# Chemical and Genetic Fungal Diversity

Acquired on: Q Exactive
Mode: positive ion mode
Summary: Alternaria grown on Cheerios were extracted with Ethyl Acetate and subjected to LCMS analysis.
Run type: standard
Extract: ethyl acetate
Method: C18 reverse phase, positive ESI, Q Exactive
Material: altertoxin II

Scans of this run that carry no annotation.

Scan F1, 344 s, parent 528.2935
**s (>50%)** 468.271, 528.293
**m (15-50%)** 219.099, 469.257
**w (<15%)** 57.070, 81.070, 123.080, 163.075, 203.107, 208.096, 220.103, 235.132, 276.195, 313.178, 446.289, 470.257

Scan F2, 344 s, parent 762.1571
**s (>50%)** 392.065, 716.154
**m (15-50%)** 447.120, 448.128, 521.065, 539.077, 565.055, 674.143, 717.157
**w (<15%)** 184.073, 336.003, 393.068, 419.126, 449.131, 478.058, 513.060, 519.055, 537.064, 562.092, 566.063, 675.143, 698.144

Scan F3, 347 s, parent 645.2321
**s (>50%)** 392.065, 448.128
**m (15-50%)** 336.003
**w (<15%)** 334.995, 345.016, 350.055, 374.055, 393.068, 449.131

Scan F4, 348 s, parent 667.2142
**s (>50%)** 392.065, 448.128
**w (<15%)** 163.024, 336.003, 345.016, 350.054, 374.055, 393.068, 449.130, 451.115, 595.245, 667.212

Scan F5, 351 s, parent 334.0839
**s (>50%)** 270.042, 288.052, 293.057
**m (15-50%)** 311.068, 334.082
**w (<15%)** 158.973, 176.984, 213.979, 224.036, 252.030, 265.998, 271.045, 289.055, 292.988, 293.992, 294.060

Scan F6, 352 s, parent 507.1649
**s (>50%)** 392.065, 448.128
**m (15-50%)** 336.003
**w (<15%)** 95.085, 113.096, 137.060, 165.127, 203.106, 247.132, 278.981, 293.137, 334.995, 345.016, 350.055, 374.055, 393.068, 446.289, 449.130

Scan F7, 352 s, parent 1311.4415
**s (>50%)** 392.065, 448.127
**m (15-50%)** 667.213
**w (<15%)** 163.023, 336.003, 345.015, 374.055, 390.070, 393.068, 446.132, 449.130, 668.216

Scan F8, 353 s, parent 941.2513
**s (>50%)** 392.065, 448.128
**m (15-50%)** 336.003
**w (<15%)** 334.995, 345.016, 350.055, 374.055, 393.068, 449.131

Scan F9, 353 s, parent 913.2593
**s (>50%)** 392.065, 448.128, 716.154
**m (15-50%)** 336.003
**w (<15%)** 334.994, 345.016, 350.055, 374.055, 393.068, 419.125, 419.176, 447.121, 449.131, 521.064, 537.060, 539.077, 562.093, 674.143, 675.148, 698.143, 700.159, 717.156

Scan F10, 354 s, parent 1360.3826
**s (>50%)** 716.154
**m (15-50%)** 392.065, 448.128, 539.076, 674.143, 717.159, 921.135, 1163.277
**w (<15%)** 447.120, 521.065, 537.062, 538.068, 562.093, 642.081, 670.129, 675.147, 698.143, 715.154, 772.088, 950.176, 967.177, 968.184

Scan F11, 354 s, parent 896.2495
**s (>50%)** 392.065, 448.128
**m (15-50%)** 336.003, 393.068, 449.131
**w (<15%)** 278.982, 331.122, 334.997, 345.016, 350.054, 374.053, 390.071, 391.069, 626.349

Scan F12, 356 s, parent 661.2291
**s (>50%)** 392.065, 448.128, 464.123
**m (15-50%)** 370.117, 390.049, 446.111
**w (<15%)** 278.982, 288.052, 296.044, 314.054, 336.003, 345.015, 353.054, 365.041, 371.121, 379.058, 393.068, 407.047, 408.059, 449.130, 465.127, 602.293
